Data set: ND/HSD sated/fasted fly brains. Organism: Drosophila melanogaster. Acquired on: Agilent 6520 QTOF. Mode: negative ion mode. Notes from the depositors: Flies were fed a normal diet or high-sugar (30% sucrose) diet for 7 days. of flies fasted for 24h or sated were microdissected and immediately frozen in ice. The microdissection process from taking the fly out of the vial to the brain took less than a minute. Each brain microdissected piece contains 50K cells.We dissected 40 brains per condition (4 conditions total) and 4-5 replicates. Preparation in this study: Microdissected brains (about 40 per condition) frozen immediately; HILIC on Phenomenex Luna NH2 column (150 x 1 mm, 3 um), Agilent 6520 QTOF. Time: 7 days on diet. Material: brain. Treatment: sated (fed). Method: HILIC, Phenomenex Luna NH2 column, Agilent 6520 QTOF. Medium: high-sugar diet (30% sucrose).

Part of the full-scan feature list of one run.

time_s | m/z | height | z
291 | 157.039 | 8.6e2 | -
291 | 176.928 | 8.6e2 | -
291 | 120.038 | 8.2e2 | -
291 | 205.159 | 7.9e2 | -
291 | 212.078 | 7.7e2 | -
291 | 138.939 | 7.2e2 | -
292 | 247.043 | 1.6e3 | -
292 | 192.902 | 1.0e3 | -
292 | 233.043 | 8.7e2 | -
293 | 129.091 | 6.9e2 | -
293 | 689.549 | 6.5e2 | -
295 | 249.028 | 9.1e2 | -
296 | 258.920 | 1.6e3 | -
296 | 378.234 | 8.9e2 | -
297 | 367.243 | 1.1e3 | -
297 | 286.914 | 9.4e2 | -
297 | 131.091 | 6.8e2 | -
300 | 209.083 | 1.9e3 | -
300 | 495.332 | 8.3e2 | -
301 | 210.920 | 1.3e3 | -
301 | 383.221 | 8.6e2 | -
301 | 463.326 | 7.5e2 | -
301 | 253.019 | 6.9e2 | -
302 | 295.262 | 1.1e3 | -
302 | 376.217 | 9.5e2 | -
302 | 353.208 | 6.5e2 | -
303 | 313.165 | 1.3e3 | -
303 | 457.228 | 1.2e3 | 1
303 | 399.219 | 7.4e2 | -
303 | 157.038 | 7.0e2 | -
303 | 417.207 | 6.5e2 | -
304 | 367.245 | 1.5e3 | -
304 | 323.254 | 1.2e3 | -
304 | 292.888 | 8.7e2 | -
304 | 135.973 | 7.5e2 | -
304 | 341.267 | 7.3e2 | -
304 | 299.258 | 6.4e2 | -
305 | 249.031 | 7.8e2 | -
305 | 319.240 | 7.0e2 | -
305 | 358.877 | 6.5e2 | -
305 | 739.502 | 6.4e2 | -
306 | 401.231 | 1.3e3 | -
306 | 366.270 | 7.5e2 | -
306 | 383.226 | 6.7e2 | -
308 | 378.091 | 1.1e3 | -
310 | 295.138 | 1.7e3 | -
310 | 322.214 | 1.4e3 | -
310 | 313.173 | 7.2e2 | -
311 | 361.236 | 6.9e2 | -
312 | 363.250 | 1.2e3 | -
312 | 156.946 | 1.1e3 | -
312 | 271.246 | 7.8e2 | -
312 | 212.078 | 6.6e2 | -
313 | 285.098 | 1.7e3 | 1
313 | 378.240 | 1.5e3 | -
313 | 687.543 | 7.3e2 | -
314 | 271.251 | 9.7e2 | -
315 | 939.497 | 6.7e2 | -
316 | 292.893 | 6.4e2 | -
317 | 435.083 | 1.1e3 | -
318 | 176.984 | 1.0e3 | -
318 | 249.037 | 8.3e2 | -
318 | 376.221 | 7.9e2 | -
319 | 363.242 | 9.7e2 | -
320 | 883.529 | 1.7e3 | -
320 | 121.029 | 8.5e2 | -
320 | 199.166 | 6.8e2 | -
321 | 295.232 | 7.5e2 | -
322 | 116.964 | 9.8e2 | -
322 | 941.527 | 8.8e2 | -
322 | 361.232 | 8.0e2 | -
322 | 919.488 | 7.1e2 | -
322 | 849.557 | 6.9e2 | -
324 | 431.139 | 1.2e3 | -
324 | 884.533 | 7.5e2 | -
325 | 691.976 | 1.1e3 | -
325 | 352.854 | 8.1e2 | -
325 | 877.482 | 7.2e2 | -
327 | 337.233 | 1.9e3 | -
327 | 205.159 | 7.3e2 | -
327 | 343.114 | 7.1e2 | -
328 | 847.548 | 1.2e3 | -
328 | 917.482 | 1.0e3 | 1
328 | 939.508 | 8.1e2 | -
328 | 376.225 | 7.9e2 | -
329 | 373.203 | 1.6e3 | -
329 | 247.046 | 1.4e3 | -
329 | 339.216 | 9.7e2 | -
329 | 898.491 | 8.0e2 | -
329 | 212.073 | 6.6e2 | -
330 | 845.528 | 1.7e3 | -
330 | 156.945 | 9.2e2 | -
332 | 268.234 | 1.1e3 | -
333 | 210.918 | 1.1e3 | -
333 | 285.043 | 8.6e2 | -
333 | 186.973 | 8.5e2 | -
333 | 129.092 | 8.1e2 | -
333 | 899.498 | 7.3e2 | -
333 | 120.038 | 7.3e2 | -
334 | 199.083 | 9.1e2 | -
334 | 941.528 | 8.0e2 | -
335 | 897.488 | 1.3e3 | 1
335 | 895.476 | 1.2e3 | 1
336 | 176.983 | 1.2e3 | -
337 | 838.550 | 1.5e3 | -
337 | 877.485 | 1.1e3 | -
337 | 871.476 | 6.8e2 | -
338 | 294.180 | 1.8e3 | -
338 | 846.534 | 9.3e2 | -
338 | 254.363 | 8.8e2 | -
339 | 335.219 | 1.1e3 | -
339 | 156.948 | 9.4e2 | -
339 | 843.506 | 7.5e2 | -
341 | 295.177 | 9.8e2 | -
341 | 821.523 | 7.3e2 | -
341 | 326.183 | 6.7e2 | -
342 | 447.130 | 7.8e2 | -
342 | 134.972 | 6.9e2 | -
342 | 878.490 | 6.6e2 | -
343 | 249.033 | 1.4e3 | -
343 | 270.878 | 8.0e2 | -
343 | 277.366 | 6.8e2 | -
343 | 402.133 | 6.5e2 | -
344 | 233.045 | 7.6e2 | -
344 | 285.267 | 6.4e2 | -
345 | 251.201 | 1.1e3 | -
346 | 335.217 | 7.9e2 | -
346 | 239.123 | 7.5e2 | -
346 | 292.888 | 6.9e2 | -
347 | 1034.991 | 7.1e2 | -
348 | 439.269 | 7.6e2 | -
349 | 267.228 | 2.0e3 | -
349 | 239.201 | 1.3e3 | 1
349 | 235.182 | 1.2e3 | -
349 | 270.882 | 1.1e3 | -
349 | 120.040 | 7.7e2 | -
349 | 121.029 | 6.4e2 | -
349 | 312.175 | 6.3e2 | -
350 | 326.186 | 8.1e2 | -
350 | 1042.040 | 6.8e2 | -
352 | 156.952 | 9.3e2 | -
352 | 807.995 | 7.2e2 | -
353 | 215.035 | 1.4e3 | -
353 | 635.292 | 7.9e2 | -
354 | 810.524 | 9.9e2 | -
354 | 407.263 | 8.7e2 | -
354 | 213.183 | 8.7e2 | -
354 | 270.884 | 7.5e2 | -
354 | 254.957 | 6.7e2 | -
355 | 257.239 | 1.3e3 | -
355 | 258.923 | 1.0e3 | -
355 | 295.179 | 7.7e2 | -
357 | 249.033 | 1.2e3 | -
357 | 327.167 | 8.0e2 | -
357 | 807.981 | 6.6e2 | -
359 | 477.392 | 1.2e3 | -
359 | 453.288 | 1.0e3 | -
359 | 261.057 | 8.8e2 | -
359 | 346.175 | 6.9e2 | -
360 | 477.388 | 9.8e2 | 1
360 | 134.971 | 6.9e2 | -
360 | 289.217 | 6.7e2 | -
361 | 269.240 | 1.2e3 | -
361 | 569.319 | 9.5e2 | -
361 | 343.117 | 8.4e2 | -
362 | 208.933 | 1.9e3 | -
362 | 233.043 | 1.3e3 | -
362 | 176.982 | 8.8e2 | -
362 | 715.514 | 7.5e2 | -
363 | 116.072 | 1.6e3 | -
363 | 743.541 | 1.6e3 | -
363 | 280.242 | 1.3e3 | -
363 | 781.484 | 1.2e3 | -
363 | 292.888 | 6.8e2 | -
364 | 345.171 | 1.7e3 | -
364 | 311.181 | 1.7e3 | -
364 | 780.472 | 1.2e3 | -
364 | 286.911 | 1.0e3 | -
364 | 253.359 | 7.5e2 | -
365 | 714.506 | 1.9e3 | -
365 | 215.033 | 1.7e3 | -
365 | 803.470 | 8.0e2 | -
365 | 285.047 | 7.9e2 | -
365 | 448.135 | 7.8e2 | -
366 | 327.160 | 8.6e2 | -
366 | 360.264 | 8.4e2 | -
366 | 233.922 | 7.3e2 | -
366 | 343.112 | 6.6e2 | -
367 | 439.273 | 8.9e2 | -
368 | 361.145 | 8.7e2 | -
369 | 217.029 | 7.4e2 | -
370 | 267.197 | 1.7e3 | -
370 | 177.041 | 7.7e2 | -
371 | 210.921 | 1.5e3 | -
371 | 741.525 | 1.1e3 | -
371 | 161.044 | 7.0e2 | -
371 | 242.217 | 6.5e2 | -
371 | 712.491 | 6.5e2 | -
371 | 138.942 | 6.4e2 | -
372 | 265.148 | 1.0e3 | -
